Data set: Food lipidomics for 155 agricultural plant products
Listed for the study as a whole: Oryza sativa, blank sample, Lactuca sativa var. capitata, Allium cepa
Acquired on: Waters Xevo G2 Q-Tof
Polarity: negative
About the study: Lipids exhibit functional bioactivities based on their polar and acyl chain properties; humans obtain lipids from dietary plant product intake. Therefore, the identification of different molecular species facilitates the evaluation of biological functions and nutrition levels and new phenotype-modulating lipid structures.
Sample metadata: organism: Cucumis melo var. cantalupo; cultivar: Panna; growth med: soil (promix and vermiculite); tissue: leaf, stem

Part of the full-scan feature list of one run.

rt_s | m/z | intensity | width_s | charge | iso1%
731 | 130.0423 | 2.1e2 | 4 | - | -
731 | 187.9404 | 2.3e2 | 3 | - | -
731 | 195.8084 | 4.2e2 | 2 | - | -
731 | 694.4516 | 3.4e2 | 3 | - | -
731 | 107.0228 | 2.1e2 | 4 | - | -
732 | 734.4525 | 2.4e2 | 2 | - | -
732 | 139.0112 | 4.3e2 | 1 | - | -
732 | 127.0494 | 2.8e2 | 1 | - | -
732 | 951.5180 | 2.4e2 | 2 | - | -
733 | 672.4776 | 4.9e2 | 1 | - | -
733 | 134.0387 | 2.2e2 | 2 | - | -
734 | 938.5282 | 3.7e2 | 2 | 1 | 25
734 | 692.4401 | 2.2e2 | 3 | - | -
734 | 937.5387 | 1.9e2 | 2 | - | -
734 | 136.0499 | 3.4e2 | 3 | - | -
734 | 693.4545 | 5.6e2 | 4 | - | -
735 | 672.4688 | 3.7e2 | 3 | - | -
735 | 299.1995 | 7.0e2 | 3 | - | -
735 | 756.4395 | 3.2e2 | 2 | - | -
735 | 142.8846 | 2.6e2 | 5 | - | -
735 | 322.7174 | 4.1e2 | 3 | - | -
735 | 110.0364 | 2.1e2 | 3 | - | -
735 | 127.0469 | 4.7e2 | 2 | - | -
735 | 159.0671 | 3.1e2 | 2 | - | -
736 | 691.4325 | 6.4e2 | 3 | - | -
736 | 134.0361 | 3.0e2 | 2 | - | -
736 | 732.4450 | 2.5e2 | 3 | - | -
736 | 299.2054 | 4.9e2 | 2 | - | -
736 | 320.7147 | 2.4e2 | 1 | - | -
736 | 951.5107 | 2.3e2 | 4 | - | -
736 | 144.8776 | 4.9e2 | 2 | - | -
736 | 106.0413 | 2.8e2 | 3 | - | -
737 | 195.8154 | 3.2e2 | 3 | - | -
737 | 243.9044 | 3.7e2 | 2 | - | -
737 | 257.8212 | 2.6e2 | 4 | - | -
737 | 107.0256 | 2.7e2 | 1 | - | -
738 | 672.4885 | 2.9e2 | 2 | - | -
738 | 695.4651 | 3.8e2 | 3 | - | -
738 | 695.4754 | 3.8e2 | 4 | - | -
738 | 150.0711 | 2.3e2 | 2 | - | -
738 | 692.4491 | 2.2e2 | 3 | - | -
739 | 199.8054 | 3.4e2 | 2 | - | -
739 | 142.8775 | 3.0e2 | 2 | - | -
739 | 146.9657 | 5.9e2 | 5 | - | -
739 | 697.4717 | 2.2e2 | 3 | - | -
740 | 123.0534 | 2.5e2 | 3 | - | -
740 | 109.0426 | 7.5e2 | 2 | - | -
740 | 670.4545 | 6.7e2 | 2 | - | -
740 | 322.7157 | 3.9e2 | 4 | - | -
740 | 937.5355 | 3.1e2 | 5 | - | -
740 | 195.8069 | 3.0e2 | 2 | - | -
740 | 734.4610 | 2.8e2 | 1 | - | -
741 | 199.7999 | 3.2e2 | 4 | - | -
741 | 754.4242 | 4.6e2 | 3 | - | -
741 | 299.2022 | 4.6e2 | 6 | - | -
741 | 694.4498 | 2.2e2 | 2 | - | -
741 | 219.8450 | 4.0e2 | 3 | - | -
742 | 142.8789 | 6.0e2 | 2 | - | -
742 | 756.4601 | 2.3e2 | 3 | - | -
742 | 324.7204 | 2.6e2 | 2 | - | -
742 | 695.4534 | 3.2e2 | 3 | - | -
743 | 150.0669 | 2.4e2 | 2 | - | -
743 | 124.0509 | 3.1e2 | 2 | - | -
743 | 754.4383 | 2.7e2 | 3 | - | -
743 | 199.8040 | 2.5e2 | 2 | - | -
743 | 692.4503 | 2.2e2 | 3 | - | -
743 | 257.8159 | 1.9e2 | 3 | - | -
743 | 197.8087 | 6.1e2 | 3 | - | -
743 | 195.8091 | 4.6e2 | 1 | - | -
744 | 201.9550 | 2.7e2 | 2 | - | -
744 | 757.4551 | 2.5e2 | 2 | - | -
744 | 144.8806 | 3.7e2 | 4 | - | -
744 | 159.9721 | 2.8e2 | 2 | - | -
744 | 695.4709 | 2.2e2 | 2 | - | -
745 | 112.9949 | 3.0e2 | 2 | - | -
745 | 162.8907 | 4.6e2 | 2 | - | -
745 | 130.0413 | 3.1e2 | 2 | - | -
745 | 136.0518 | 2.2e2 | 6 | - | -
745 | 299.1988 | 4.8e2 | 2 | - | -
745 | 199.8072 | 3.3e2 | 2 | - | -
745 | 187.9419 | 3.2e2 | 5 | - | -
745 | 732.4430 | 2.5e2 | 2 | - | -
745 | 134.0391 | 2.2e2 | 1 | - | -
746 | 695.4558 | 4.5e2 | 1 | - | -
746 | 137.0335 | 4.2e2 | 3 | - | -
746 | 219.8412 | 2.1e2 | 3 | - | -
746 | 148.0492 | 6.4e2 | 1 | - | -
747 | 756.4466 | 2.3e2 | 2 | 1 | 56
747 | 938.5450 | 2.9e2 | 2 | - | -
747 | 127.0495 | 2.0e2 | 4 | - | -
747 | 221.8414 | 2.0e2 | 6 | - | -
747 | 670.4539 | 4.5e2 | 1 | - | -
747 | 672.4629 | 2.3e2 | 3 | - | -
747 | 693.4530 | 5.6e2 | 4 | 1 | 38
747 | 299.2032 | 3.6e2 | 1 | - | -
747 | 245.9472 | 2.1e2 | 2 | - | -
748 | 195.8078 | 4.0e2 | 4 | - | -
748 | 142.8818 | 3.8e2 | 2 | - | -
748 | 110.0350 | 2.2e2 | 4 | - | -
748 | 146.9633 | 5.9e2 | 4 | - | -
748 | 691.4321 | 4.0e2 | 3 | - | -
748 | 144.8785 | 3.8e2 | 2 | - | -
748 | 324.7084 | 2.1e2 | 1 | - | -
748 | 199.8021 | 3.0e2 | 2 | - | -
748 | 157.9322 | 1.9e2 | 2 | - | -
749 | 243.9035 | 3.7e2 | 1 | - | -
749 | 148.0510 | 3.0e2 | 1 | - | -
749 | 299.2011 | 4.9e2 | 4 | - | -
749 | 670.4565 | 4.8e2 | 2 | - | -
749 | 693.4593 | 5.9e2 | 2 | - | -
749 | 692.4500 | 1.9e2 | 3 | - | -
750 | 146.9677 | 2.6e2 | 2 | - | -
750 | 733.4530 | 3.7e2 | 3 | - | -
750 | 255.8226 | 2.4e2 | 2 | - | -
751 | 199.8050 | 2.0e2 | 2 | - | -
751 | 670.4564 | 4.0e2 | 1 | - | -
752 | 146.9650 | 5.1e2 | 1 | - | -
752 | 696.4717 | 2.9e2 | 2 | 1 | 69
752 | 231.9310 | 2.8e2 | 6 | - | -
753 | 243.8992 | 3.7e2 | 2 | - | -
753 | 121.0382 | 3.0e2 | 2 | - | -
753 | 692.4380 | 2.6e2 | 2 | - | -
753 | 159.9742 | 2.6e2 | 1 | - | -
753 | 756.4450 | 2.3e2 | 3 | - | -
754 | 106.0408 | 2.3e2 | 3 | - | -
754 | 159.8893 | 2.2e2 | 2 | - | -
754 | 670.4533 | 4.7e2 | 4 | - | -
754 | 122.0324 | 2.1e2 | 3 | - | -
754 | 195.8094 | 1.9e2 | 2 | - | -
755 | 144.8775 | 3.2e2 | 3 | - | -
755 | 142.8816 | 3.8e2 | 3 | - | -
755 | 937.5244 | 3.7e2 | 2 | - | -
755 | 672.4754 | 3.3e2 | 2 | - | -
755 | 691.4386 | 4.5e2 | 8 | - | -
755 | 734.4585 | 2.4e2 | 2 | - | -
756 | 130.0417 | 2.1e2 | 2 | - | -
756 | 324.7194 | 1.9e2 | 2 | - | -
756 | 729.4215 | 2.6e2 | 1 | - | -
756 | 134.0447 | 2.9e2 | 2 | - | -
756 | 727.4221 | 2.0e2 | 2 | - | -
756 | 692.4494 | 3.4e2 | 2 | - | -
757 | 320.7121 | 5.1e2 | 2 | - | -
757 | 697.4755 | 4.0e2 | 2 | - | -
757 | 319.2224 | 4.1e2 | 2 | - | -
757 | 197.8072 | 4.7e2 | 3 | - | -
757 | 216.8814 | 2.0e2 | 2 | - | -
757 | 124.0493 | 3.3e2 | 2 | - | -
757 | 138.0208 | 2.2e2 | 2 | - | -
758 | 255.8259 | 2.0e2 | 7 | - | -
758 | 322.7145 | 5.2e2 | 1 | - | -
758 | 691.4323 | 7.3e2 | 5 | - | -
758 | 195.8146 | 2.2e2 | 4 | - | -
758 | 121.0409 | 2.0e2 | 3 | - | -
759 | 134.0388 | 2.5e2 | 4 | - | -
759 | 693.4593 | 5.8e2 | 2 | - | -
759 | 136.0529 | 2.2e2 | 2 | - | -
759 | 142.8839 | 2.9e2 | 3 | - | -
759 | 145.0528 | 2.1e2 | 2 | - | -
760 | 107.0218 | 1.9e2 | 2 | - | -
760 | 324.7143 | 3.5e2 | 3 | - | -
760 | 187.9452 | 2.5e2 | 2 | - | -
760 | 673.4792 | 2.1e2 | 2 | - | -
760 | 692.4330 | 3.5e2 | 2 | - | -
760 | 159.9804 | 3.3e2 | 2 | - | -
761 | 231.9303 | 2.1e2 | 2 | - | -
761 | 255.8243 | 3.3e2 | 1 | - | -
761 | 754.4166 | 2.5e2 | 1 | - | -
761 | 158.9786 | 5.8e2 | 3 | - | -
762 | 219.8448 | 3.9e2 | 3 | - | -
762 | 692.4455 | 4.0e2 | 4 | - | -
762 | 221.8412 | 3.2e2 | 2 | - | -
762 | 136.0515 | 2.9e2 | 3 | - | -
762 | 243.9032 | 2.4e2 | 2 | - | -
762 | 732.4510 | 3.3e2 | 1 | 1 | 39
763 | 106.0389 | 4.0e2 | 1 | - | -
763 | 754.4205 | 3.6e2 | 2 | - | -
763 | 693.4527 | 7.2e2 | 9 | - | -
763 | 124.0537 | 2.7e2 | 1 | - | -
764 | 146.9665 | 6.8e2 | 4 | - | -
764 | 322.7151 | 3.4e2 | 3 | - | -
764 | 696.4569 | 2.4e2 | 3 | - | -
764 | 697.4751 | 2.9e2 | 1 | - | -
764 | 146.0361 | 1.9e2 | 2 | - | -
764 | 134.0368 | 2.3e2 | 5 | - | -
764 | 694.4519 | 3.6e2 | 2 | - | -
764 | 142.8836 | 2.6e2 | 6 | - | -
764 | 197.8049 | 2.5e2 | 2 | - | -
764 | 187.9418 | 2.4e2 | 2 | - | -
765 | 144.8820 | 4.6e2 | 2 | - | -
765 | 695.4669 | 7.2e2 | 4 | - | -
765 | 756.4439 | 4.0e2 | 3 | - | -
766 | 219.8478 | 5.8e2 | 5 | - | -
766 | 137.0348 | 2.3e2 | 3 | - | -
766 | 318.7226 | 3.2e2 | 3 | - | -
766 | 243.9044 | 5.1e2 | 2 | - | -
766 | 137.0088 | 2.5e2 | 4 | - | -
766 | 324.7171 | 2.3e2 | 2 | - | -
767 | 144.8832 | 3.4e2 | 5 | - | -
767 | 148.0522 | 3.0e2 | 2 | - | -
767 | 223.8384 | 2.3e2 | 1 | - | -
767 | 130.0405 | 2.2e2 | 2 | - | -
767 | 320.7157 | 3.3e2 | 4 | - | -
768 | 672.4739 | 5.2e2 | 3 | - | -
768 | 158.9763 | 4.2e2 | 2 | - | -
768 | 694.4616 | 3.9e2 | 2 | - | -
768 | 107.0267 | 2.3e2 | 3 | - | -
768 | 187.9418 | 2.4e2 | 2 | - | -
768 | 162.8420 | 2.2e2 | 3 | - | -
769 | 146.9635 | 6.1e2 | 2 | - | -
769 | 219.8434 | 5.5e2 | 8 | - | -
769 | 136.0515 | 2.4e2 | 3 | - | -
769 | 134.0382 | 1.9e2 | 5 | - | -
769 | 696.4690 | 3.0e2 | 5 | - | -
769 | 754.4276 | 2.4e2 | 2 | - | -
769 | 216.8808 | 1.9e2 | 3 | - | -
769 | 123.0558 | 3.0e2 | 3 | - | -
769 | 255.8241 | 2.2e2 | 4 | - | -
769 | 195.8164 | 2.1e2 | 2 | - | -
769 | 673.4797 | 2.6e2 | 2 | - | -
770 | 732.4612 | 2.0e2 | 1 | - | -
770 | 221.8457 | 3.2e2 | 2 | - | -
770 | 106.0405 | 2.5e2 | 3 | - | -
770 | 692.4370 | 3.6e2 | 2 | - | -
770 | 142.8807 | 2.9e2 | 2 | - | -
771 | 692.4486 | 2.5e2 | 3 | - | -
771 | 322.7169 | 3.6e2 | 5 | - | -
771 | 243.9023 | 3.4e2 | 2 | - | -
771 | 650.3750 | 2.9e2 | 3 | - | -
771 | 318.7233 | 2.2e2 | 3 | - | -
771 | 100.9302 | 4.3e2 | 2 | - | -
771 | 697.4821 | 2.6e2 | 3 | - | -
772 | 187.8597 | 2.9e2 | 3 | - | -
772 | 107.0239 | 2.8e2 | 3 | - | -
773 | 650.8724 | 3.0e2 | 2 | - | -
773 | 243.8984 | 3.5e2 | 2 | - | -
773 | 130.0420 | 2.5e2 | 3 | - | -
773 | 694.4491 | 4.6e2 | 5 | - | -
773 | 162.8389 | 1.9e2 | 3 | - | -
774 | 696.4733 | 2.8e2 | 4 | - | -
774 | 160.8403 | 2.7e2 | 3 | - | -
774 | 691.4428 | 6.9e2 | 3 | - | -
774 | 692.4334 | 3.5e2 | 5 | - | -
774 | 121.0376 | 2.3e2 | 5 | - | -
774 | 243.8951 | 2.0e2 | 1 | - | -
775 | 693.4477 | 6.0e2 | 4 | - | -
775 | 650.3801 | 2.2e2 | 4 | - | -
775 | 158.9777 | 3.6e2 | 4 | - | -
775 | 322.7154 | 3.2e2 | 3 | - | -
775 | 106.0406 | 2.3e2 | 2 | - | -
776 | 219.8474 | 5.3e2 | 4 | - | -
776 | 672.4749 | 3.4e2 | 6 | - | -
776 | 189.8560 | 2.6e2 | 2 | - | -
776 | 322.7214 | 4.0e2 | 1 | - | -
776 | 243.9091 | 2.0e2 | 2 | - | -
777 | 160.8435 | 5.0e2 | 2 | - | -
777 | 672.4605 | 3.8e2 | 3 | - | -
777 | 144.8786 | 2.5e2 | 2 | - | -
777 | 107.0280 | 2.4e2 | 2 | - | -
777 | 697.4715 | 2.2e2 | 2 | - | -
777 | 320.7139 | 4.8e2 | 3 | - | -
777 | 694.4477 | 2.6e2 | 2 | - | -
778 | 107.0218 | 2.7e2 | 2 | - | -
778 | 123.0569 | 2.1e2 | 4 | - | -
778 | 695.4740 | 4.3e2 | 2 | - | -
779 | 219.8441 | 4.9e2 | 1 | - | -
779 | 693.4545 | 5.0e2 | 3 | - | -
779 | 257.8203 | 2.2e2 | 2 | - | -
780 | 324.7142 | 6.1e2 | 1 | - | -
780 | 136.0507 | 3.4e2 | 2 | - | -
780 | 162.8420 | 2.7e2 | 3 | - | -
780 | 144.8811 | 2.6e2 | 3 | - | -
780 | 670.4507 | 4.1e2 | 6 | - | -
780 | 255.8239 | 2.6e2 | 3 | - | -
781 | 304.9164 | 2.2e2 | 4 | - | -
781 | 221.8406 | 3.2e2 | 2 | - | -
781 | 123.0532 | 2.0e2 | 3 | - | -
782 | 669.4571 | 7.2e2 | 4 | - | -
782 | 141.8699 | 2.5e2 | 2 | - | -
782 | 691.4309 | 5.4e2 | 3 | 1 | 59
782 | 146.9653 | 4.6e2 | 6 | - | -
782 | 162.8387 | 2.8e2 | 5 | - | -
783 | 691.4422 | 3.5e2 | 3 | - | -
783 | 189.8603 | 3.2e2 | 3 | - | -
783 | 100.9326 | 3.1e2 | 2 | - | -
783 | 670.4691 | 2.6e2 | 2 | - | -
783 | 695.4660 | 2.4e2 | 5 | - | -
783 | 130.9643 | 2.6e2 | 4 | - | -
783 | 195.8105 | 2.2e2 | 4 | - | -
784 | 671.4610 | 4.6e2 | 2 | - | -
784 | 180.9203 | 2.5e2 | 2 | - | -
784 | 221.8398 | 5.8e2 | 2 | - | -
784 | 320.7168 | 4.6e2 | 4 | - | -
785 | 819.5317 | 3.2e2 | 2 | - | -
785 | 694.4499 | 2.3e2 | 1 | - | -
785 | 210.9501 | 2.3e2 | 3 | - | -
786 | 670.4317 | 2.9e2 | 3 | - | -
786 | 162.8369 | 2.2e2 | 4 | - | -
786 | 771.1734 | 4.2e2 | 1 | - | -
786 | 219.8456 | 5.6e2 | 6 | - | -
786 | 320.7206 | 3.5e2 | 2 | - | -
786 | 136.0536 | 2.7e2 | 3 | - | -
786 | 243.9007 | 2.1e2 | 2 | - | -
787 | 322.7164 | 5.0e2 | 4 | - | -
787 | 142.8824 | 2.0e2 | 4 | - | -
787 | 132.8699 | 1.9e2 | 3 | - | -
787 | 141.8664 | 2.9e2 | 3 | - | -
787 | 180.9236 | 4.0e2 | 2 | - | -
787 | 671.4772 | 2.6e2 | 1 | - | -
787 | 255.8230 | 2.5e2 | 2 | - | -
787 | 670.4486 | 2.0e2 | 3 | - | -
788 | 691.4368 | 2.4e2 | 2 | - | -
788 | 693.4474 | 2.2e2 | 2 | - | -
788 | 107.0262 | 2.2e2 | 2 | - | -
788 | 124.0527 | 2.2e2 | 1 | - | -
789 | 143.8665 | 2.9e2 | 3 | - | -
789 | 146.9631 | 2.8e2 | 2 | - | -
789 | 160.8389 | 2.7e2 | 3 | - | -
789 | 134.0352 | 2.6e2 | 2 | - | -
789 | 137.0096 | 2.8e2 | 4 | - | -
789 | 219.8476 | 3.8e2 | 3 | - | -
789 | 123.0572 | 2.7e2 | 3 | - | -
790 | 162.8404 | 3.8e2 | 3 | - | -
790 | 146.9662 | 3.2e2 | 6 | - | -
790 | 187.8601 | 6.1e2 | 8 | - | -
790 | 320.7149 | 3.3e2 | 3 | - | -
790 | 180.9205 | 1.9e2 | 5 | - | -
791 | 263.8894 | 3.0e2 | 1 | - | -
791 | 219.8427 | 5.0e2 | 2 | - | -
792 | 197.8118 | 2.7e2 | 2 | - | -
792 | 134.0362 | 2.3e2 | 3 | - | -
793 | 144.8816 | 3.2e2 | 1 | - | -
793 | 694.4592 | 5.5e2 | 1 | - | -
793 | 121.0466 | 1.9e2 | 3 | - | -
793 | 322.7169 | 3.5e2 | 2 | - | -
794 | 669.4621 | 4.4e2 | 3 | - | -
794 | 134.8688 | 2.7e2 | 4 | - | -
794 | 167.8823 | 2.1e2 | 2 | - | -
794 | 691.4409 | 2.0e2 | 2 | - | -
794 | 162.8369 | 4.0e2 | 4 | - | -
794 | 195.8101 | 2.4e2 | 4 | - | -
795 | 189.8603 | 3.1e2 | 3 | - | -
795 | 121.0401 | 2.5e2 | 5 | - | -
795 | 219.8461 | 4.7e2 | 2 | - | -
795 | 669.4499 | 3.5e2 | 3 | - | -
795 | 122.0384 | 2.7e2 | 2 | - | -
795 | 197.8103 | 4.9e2 | 2 | - | -
795 | 320.7206 | 3.1e2 | 2 | - | -
795 | 123.0554 | 2.1e2 | 2 | - | -
796 | 134.8641 | 6.5e2 | 2 | - | -
796 | 206.9752 | 2.5e2 | 2 | - | -
796 | 142.8843 | 2.3e2 | 3 | - | -
796 | 180.8414 | 5.2e2 | 3 | - | -
797 | 144.8801 | 2.5e2 | 3 | - | -
797 | 278.7419 | 2.7e2 | 1 | - | -
797 | 137.0087 | 3.7e2 | 2 | - | -
797 | 168.8822 | 2.7e2 | 2 | - | -
797 | 261.8940 | 2.3e2 | 2 | - | -
797 | 107.0246 | 2.0e2 | 2 | - | -
797 | 195.8116 | 4.2e2 | 3 | - | -
797 | 127.0502 | 2.1e2 | 2 | - | -
798 | 320.7182 | 4.4e2 | 3 | - | -
799 | 189.8569 | 3.3e2 | 5 | - | -
799 | 135.0323 | 2.5e2 | 2 | - | -
799 | 132.8687 | 4.8e2 | 2 | - | -
800 | 206.9720 | 2.9e2 | 1 | - | -
800 | 180.9257 | 5.1e2 | 3 | - | -
800 | 174.9597 | 3.0e2 | 2 | - | -
800 | 107.0233 | 2.6e2 | 4 | - | -
800 | 261.8883 | 2.0e2 | 2 | - | -
800 | 136.8617 | 3.9e2 | 2 | - | -
800 | 197.8067 | 3.1e2 | 2 | - | -
800 | 322.7163 | 3.6e2 | 5 | - | -
801 | 693.4525 | 3.1e2 | 2 | - | -
801 | 220.8449 | 2.7e2 | 2 | - | -
801 | 142.8833 | 2.2e2 | 3 | - | -
801 | 197.8098 | 6.1e2 | 4 | - | -
801 | 182.9220 | 5.3e2 | 5 | - | -
801 | 121.0387 | 2.0e2 | 2 | - | -
802 | 134.8664 | 6.3e2 | 7 | - | -
802 | 221.8407 | 4.8e2 | 3 | - | -
802 | 141.8707 | 2.8e2 | 3 | - | -
802 | 124.0528 | 2.6e2 | 2 | - | -
802 | 232.7674 | 1.9e2 | 3 | - | -
802 | 219.8471 | 4.9e2 | 4 | - | -
802 | 109.0419 | 4.8e2 | 4 | - | -
803 | 187.8620 | 4.4e2 | 4 | - | -
803 | 136.8651 | 2.7e2 | 2 | - | -
803 | 210.9509 | 4.3e2 | 2 | - | -
803 | 180.9226 | 4.0e2 | 4 | - | -
803 | 669.4601 | 2.9e2 | 1 | - | -
804 | 106.0403 | 2.9e2 | 2 | - | -
805 | 197.8047 | 4.0e2 | 3 | - | -
805 | 137.0067 | 2.6e2 | 1 | - | -
805 | 180.9242 | 5.6e2 | 3 | - | -
805 | 174.9574 | 2.4e2 | 2 | - | -
805 | 166.9093 | 1.9e2 | 2 | - | -
806 | 109.0400 | 5.6e2 | 7 | - | -
806 | 219.8438 | 4.7e2 | 2 | - | -
806 | 278.7364 | 4.7e2 | 2 | - | -
806 | 195.8114 | 3.5e2 | 2 | - | -
